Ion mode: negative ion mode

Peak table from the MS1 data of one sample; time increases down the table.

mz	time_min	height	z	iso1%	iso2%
453.792	18.22	2.4e1	-	-	-
183.017	18.22	1.6e1	-	-	-
117.934	18.22	1.1e1	-	-	-
206.971	18.22	7.0e0	-	-	-
146.886	18.22	8.5e0	-	-	-
171.879	18.22	8.1e0	-	-	-
639.658	18.22	6.1e0	-	-	-
191.933	18.22	5.1e0	-	-	-
145.932	18.23	2.5e1	-	-	-
669.673	18.23	1.0e1	-	-	-
346.785	18.23	8.8e0	-	-	-
436.736	18.24	9.1e0	-	-	-
105.931	18.24	7.7e0	-	-	-
101.938	18.24	7.1e0	-	-	-
512.750	18.24	5.1e0	-	-	-
278.862	18.25	5.1e0	-	-	-
334.791	18.26	2.4e1	-	-	-
172.869	18.26	1.0e1	-	-	-
114.947	18.26	6.0e0	-	-	-
724.551	18.26	3.0e0	-	-	-
420.795	18.27	1.5e1	-	-	-
165.909	18.27	1.0e1	-	-	-
654.604	18.27	7.1e0	-	-	-
129.932	18.27	4.1e0	-	-	-
262.859	18.27	3.3e1	-	-	-
379.784	18.27	1.4e1	-	-	-
716.631	18.27	1.3e1	-	-	-
672.625	18.27	7.1e0	-	-	-
571.709	18.27	4.1e0	-	-	-
152.897	18.28	1.8e1	-	-	-
646.611	18.28	5.4e0	-	-	-
580.642	18.29	7.1e0	-	-	-
354.774	18.29	3.0e0	-	-	-
162.892	18.30	1.4e1	-	-	-
105.936	18.30	9.1e0	-	-	-
305.865	18.30	8.1e0	-	-	-
521.706	18.30	5.1e0	-	-	-
352.858	18.31	2.1e1	-	-	-
456.749	18.31	9.1e0	-	-	-
150.914	18.33	7.1e0	-	-	-
